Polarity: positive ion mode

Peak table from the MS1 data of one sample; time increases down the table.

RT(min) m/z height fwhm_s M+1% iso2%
0.72 703.777 5.7e1 2 - -
0.72 269.948 5.7e1 3 - -
0.72 441.868 5.6e1 3 - -
0.72 556.853 5.4e1 3 - -
0.72 412.913 4.9e1 3 - -
0.72 558.834 4.9e1 4 - -
0.72 482.846 4.7e1 4 - -
0.72 446.822 4.7e1 3 - -
0.72 612.873 4.4e1 3 - -
0.72 116.986 3.0e1 5 - -
0.72 330.843 3.0e1 4 - -
0.72 513.808 2.9e1 3 - -
0.72 367.872 2.8e1 4 - -
0.72 757.816 2.7e1 3 - -
0.72 130.020 2.5e1 4 - -
0.72 752.838 2.2e1 3 - -
0.72 637.808 2.2e1 3 - -
0.72 683.816 2.1e1 3 - -
0.72 473.834 1.8e1 4 - -
0.72 501.871 1.8e1 3 - -
0.72 841.822 1.5e1 3 - -
0.72 876.780 1.3e1 3 - -
0.73 296.938 4.9e1 4 - -
0.73 132.998 3.4e1 4 - -
0.73 297.941 2.1e1 4 - -
0.73 156.013 2.0e1 3 - -
0.73 705.764 2.0e1 4 - -
0.74 100.026 4.8e1 4 - -
0.74 113.966 4.5e1 3 - -
0.74 476.778 2.8e1 3 - -
0.74 117.943 2.9e1 4 - -
0.78 358.834 5.8e1 4 - -
0.84 350.770 5.5e1 3 - -
0.85 133.062 3.8e1 3 - -
0.85 294.842 2.4e1 3 - -
0.85 502.807 1.7e1 4 - -
0.85 322.969 1.5e1 4 - -
0.87 203.054 3.9e1 4 - -
0.87 220.025 2.1e1 4 - -
0.92 351.069 2.1e1 3 - -
0.93 109.028 5.1e1 3 - -
0.94 136.061 5.7e1 2 - -
0.94 115.039 3.8e1 4 - -
0.94 525.655 2.8e1 3 - -
0.95 541.133 5.7e1 3 - -
0.95 217.129 4.6e1 2 - -
0.95 133.061 4.1e1 4 - -
0.95 475.176 3.8e1 3 - -
0.96 396.036 5.7e1 4 - -
0.96 837.122 5.5e1 4 - -
0.96 805.173 5.3e1 3 - -
0.96 354.104 3.1e1 3 - -
0.96 861.109 5.3e1 3 - -
0.96 332.133 3.3e1 3 - -
0.96 106.048 1.9e1 3 - -
0.96 451.046 1.9e1 4 - -
0.97 455.007 4.8e1 4 - -
0.97 553.047 3.4e1 5 - -
0.97 499.107 3.3e1 3 - -
0.97 1240.171 3.1e1 3 - -
0.98 185.010 4.7e1 4 - -
0.98 777.114 2.0e1 5 - -
0.99 591.009 2.4e1 3 - -
0.99 1032.995 2.2e1 4 - -
1.01 212.842 2.3e1 5 - -
1.01 222.937 2.5e1 3 - -
1.01 369.906 1.2e1 4 - -
1.02 222.941 3.2e1 4 - -
1.02 497.010 1.3e1 4 - -
1.03 397.044 2.4e1 5 - -
1.03 531.063 2.3e1 5 - -
1.03 797.118 2.2e1 3 - -
1.03 113.963 1.7e1 10 - -
1.03 104.071 1.2e1 4 - -
1.04 275.993 4.4e1 9 - -
1.04 435.008 1.3e1 3 - -
1.04 591.029 1.1e1 3 - -
1.04 189.039 1.1e1 3 - -
1.05 433.012 2.2e1 4 - -
1.05 145.049 1.8e1 4 - -
1.05 325.109 1.7e1 4 - -
1.07 147.072 2.3e1 5 - -
1.07 463.052 1.9e1 6 - -
1.07 141.958 1.7e1 5 - -
1.07 486.031 1.4e1 6 - -
1.08 174.886 2.1e1 5 - -
1.08 603.059 1.6e1 3 - -
1.09 219.023 1.2e1 5 - -
1.10 531.049 1.6e1 7 - -
1.10 102.056 1.4e1 4 - -
1.13 169.012 3.4e1 10 - -
1.13 157.013 2.1e1 10 - -
1.14 277.971 4.4e1 5 - -
1.14 322.963 2.3e1 4 - -
1.14 321.958 1.7e1 5 - -
1.15 141.957 2.1e1 4 - -
1.15 231.966 1.4e1 5 - -
1.16 277.028 5.4e1 6 - -
1.16 230.991 1.1e1 4 - -
1.17 205.947 1.9e1 6 - -
1.17 174.890 1.1e1 6 - -
1.18 264.010 1.7e1 5 - -
1.18 279.042 1.1e1 4 - -
1.18 543.122 4.2e1 9 - -
1.19 365.099 4.5e1 10 - -
1.19 127.040 1.8e1 5 - -
1.21 362.996 3.3e1 4 - -
1.22 325.043 3.1e1 4 - -
1.24 495.015 1.5e1 5 - -
1.25 382.073 3.6e1 8 - -
1.25 157.013 2.3e1 7 - -
1.26 148.062 3.1e1 5 - -
1.26 128.952 2.2e1 6 - -
1.28 259.960 1.3e1 9 - -
1.29 277.101 3.9e1 3 - -
1.29 514.126 2.6e1 3 - -
1.29 139.022 1.1e1 4 - -
1.31 152.057 4.9e1 4 - -
1.31 145.965 2.0e1 4 - -
1.31 101.024 1.5e1 7 - -
1.32 460.200 2.6e1 4 - -
1.33 261.054 4.2e1 4 - -
1.33 386.021 3.1e1 2 - -
1.33 130.090 2.2e1 4 - -
1.34 161.090 4.5e1 3 - -
1.34 189.038 1.9e1 9 - -
1.34 175.108 1.6e1 3 - -
1.35 158.962 2.1e1 11 - -
1.35 127.034 1.2e1 3 - -
1.36 263.015 4.7e1 6 - -
1.36 141.958 3.1e1 16 - -
1.38 130.967 2.2e1 9 - -
1.38 128.949 2.2e1 8 - -
1.40 247.043 2.2e1 4 - -
1.40 152.060 1.4e1 4 - -
1.40 263.956 1.4e1 3 - -
1.40 134.040 1.3e1 5 - -
1.42 129.015 5.2e1 4 - -
1.43 215.020 2.4e1 5 - -
1.43 291.947 1.3e1 7 - -
1.44 453.972 1.4e1 5 - -
1.44 314.970 1.1e1 6 - -
1.45 104.052 2.9e1 6 - -
1.45 128.955 1.6e1 5 - -
1.46 158.963 2.6e1 6 - -
1.47 104.108 2.5e1 7 - -
1.47 113.963 2.3e1 21 - -
1.48 461.966 1.4e1 3 - -
1.49 405.981 3.1e1 8 - -
1.49 348.072 1.9e1 8 - -
1.49 320.138 1.1e1 7 - -
1.50 185.004 2.1e1 3 - -
1.51 462.978 3.0e1 6 - -
1.51 170.012 1.2e1 5 - -
1.51 449.968 5.2e1 4 - -
1.51 113.023 3.7e1 8 8 -
1.51 141.019 3.5e1 5 - -
1.51 143.033 3.3e1 8 - -
1.51 452.984 2.3e1 8 - -
1.51 123.007 1.6e1 7 - -
1.52 125.022 3.8e1 6 - -
1.52 450.973 3.4e1 5 - -
1.52 431.928 1.5e1 7 - -
1.53 407.026 2.4e1 5 - -
1.53 175.020 2.2e1 6 - -
1.53 148.057 2.0e1 3 - -
1.53 229.153 1.3e1 5 - -
1.54 130.966 1.9e1 6 - -
1.54 426.009 1.3e1 3 - -
1.54 392.983 1.1e1 4 - -
1.55 157.013 4.8e1 6 - -
1.55 104.105 2.1e1 15 - -
1.55 130.046 2.1e1 4 - -
1.55 229.158 1.1e1 4 - -
1.56 391.979 2.5e1 4 - -
1.56 683.916 1.7e1 4 - -
1.56 130.025 1.4e1 7 - -
1.56 147.029 2.7e1 7 - -
1.56 189.122 2.0e1 6 - -
1.56 365.099 1.9e1 7 - -
1.57 111.007 6.0e1 7 - -
1.57 230.988 4.6e1 6 - -
1.57 248.032 2.7e1 4 - -
1.57 291.952 2.1e1 5 - -
1.58 263.955 3.8e1 6 - -
1.59 128.954 2.5e1 5 - -
1.59 335.935 1.9e1 4 - -
1.62 157.018 1.5e1 7 - -
1.62 307.079 1.2e1 6 - -
1.63 130.969 1.5e1 5 - -
1.63 114.967 1.2e1 7 - -
1.65 158.963 3.4e1 6 - -
1.65 348.066 1.6e1 8 - -
1.66 141.959 5.1e1 11 - -
1.66 113.963 2.3e1 9 - -
1.67 203.044 1.3e1 5 - -
1.71 277.032 1.1e1 3 - -
1.72 135.946 1.1e1 4 - -
1.73 117.937 1.3e1 5 - -
1.73 673.161 1.1e1 5 - -
